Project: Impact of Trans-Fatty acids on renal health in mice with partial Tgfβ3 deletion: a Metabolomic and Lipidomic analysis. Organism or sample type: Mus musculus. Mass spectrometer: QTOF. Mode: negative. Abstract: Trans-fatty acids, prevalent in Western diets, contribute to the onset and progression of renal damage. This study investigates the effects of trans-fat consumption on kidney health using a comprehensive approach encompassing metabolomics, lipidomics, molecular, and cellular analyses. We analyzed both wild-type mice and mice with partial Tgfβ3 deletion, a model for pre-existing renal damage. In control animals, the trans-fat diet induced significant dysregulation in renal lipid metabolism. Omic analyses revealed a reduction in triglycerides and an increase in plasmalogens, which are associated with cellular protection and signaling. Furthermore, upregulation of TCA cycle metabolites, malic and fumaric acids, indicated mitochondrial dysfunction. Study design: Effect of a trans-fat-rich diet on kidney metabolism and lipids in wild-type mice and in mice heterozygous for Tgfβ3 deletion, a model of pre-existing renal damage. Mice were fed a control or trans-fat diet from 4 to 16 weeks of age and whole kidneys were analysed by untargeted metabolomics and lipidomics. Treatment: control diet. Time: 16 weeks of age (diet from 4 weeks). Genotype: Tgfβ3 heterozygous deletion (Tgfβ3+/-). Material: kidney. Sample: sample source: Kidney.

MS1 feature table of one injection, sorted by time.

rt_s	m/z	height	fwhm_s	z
844	708.497	9.6e2	16	-
845	938.533	4.1e3	36	-
845	1030.520	1.7e3	35	1
845	774.537	1.7e3	21	-
845	916.445	1.3e3	18	-
845	855.529	9.9e2	28	-
845	975.498	9.9e2	38	-
846	818.530	1.7e3	30	-
846	225.007	1.4e3	6	-
846	805.481	1.3e3	30	-
846	1040.479	1.1e3	33	1
846	1085.472	1.1e3	33	-
847	163.923	1.9e3	33	-
847	1024.506	1.4e3	48	-
848	608.526	1.8e3	13	-
848	906.488	1.8e3	14	-
848	832.558	1.0e3	16	-
848	1005.512	1.0e3	33	-
849	939.537	2.4e3	35	-
849	837.543	1.3e3	28	-
849	199.900	1.1e3	29	-
850	127.870	1.4e3	31	-
850	355.029	1.3e3	26	-
850	1000.510	1.3e3	13	-
850	459.003	1.2e3	24	-
851	859.548	3.4e3	15	-
851	819.541	2.7e3	19	1
851	804.479	2.7e3	26	-
851	1013.050	2.3e3	12	2
851	1006.521	1.4e3	62	1
851	373.956	1.2e3	21	-
851	799.561	1.0e3	13	-
851	962.138	9.7e2	64	1
852	1036.552	1.7e3	12	2
852	209.929	1.0e3	31	-
852	150.010	1.0e3	160	-
852	146.956	9.4e2	24	-
854	886.499	1.4e3	6	-
854	911.527	1.3e3	10	-
854	828.479	1.2e3	33	-
854	798.561	1.2e3	15	-
854	936.517	1.2e3	31	-
854	159.893	1.1e3	19	-
854	1017.484	9.9e2	34	-
855	810.557	3.0e3	31	1
855	933.446	2.7e3	11	-
855	814.500	1.8e3	13	1
855	919.474	1.3e3	15	-
855	1002.439	1.2e3	10	-
855	999.522	9.5e2	5	-
857	758.498	3.4e3	33	-
857	934.452	2.8e3	13	1
857	944.561	2.3e3	20	1
857	672.497	2.0e3	13	1
857	879.583	1.3e3	21	-
857	888.449	1.2e3	18	-
857	928.559	1.1e3	16	1
858	828.094	2.0e3	34	-
858	370.003	9.7e2	29	-
859	1024.932	1.3e3	298	-
859	993.485	1.3e3	40	-
860	123.005	9.8e2	32	-
861	918.476	1.3e3	21	-
862	759.504	1.8e3	40	-
863	956.514	2.3e3	62	-
863	941.521	1.0e3	8	-
864	878.510	1.4e3	13	-
864	886.452	1.4e3	18	-
865	834.627	1.7e3	16	1
865	864.504	1.5e3	34	-
865	902.508	1.4e3	19	1
865	962.465	1.4e3	27	-
865	977.436	1.2e3	30	-
865	896.476	9.5e2	20	-
866	297.047	2.1e3	238	-
866	789.626	1.3e3	10	-
867	894.481	2.5e3	24	-
867	898.506	1.8e3	20	1
867	876.497	1.7e3	23	1
867	864.448	1.3e3	23	1
867	851.494	9.9e2	28	-
868	912.521	1.6e3	34	1
868	951.456	1.0e3	9	1
868	914.454	1.0e3	37	-
868	860.505	1.0e3	9	-
868	970.496	9.5e2	36	-
869	836.557	2.3e3	11	-
869	862.501	2.2e3	24	1
869	926.496	2.2e3	30	1
869	763.567	1.9e3	34	-
869	946.494	9.7e2	25	-
869	923.494	9.7e2	37	-
869	1498.084	9.6e2	17	-
870	978.441	2.1e3	18	-
870	895.476	2.0e3	25	-
870	992.480	1.8e3	36	-
870	720.545	1.4e3	27	-
870	1037.476	1.2e3	33	-
870	884.519	1.1e3	7	-
871	830.526	3.3e3	32	1
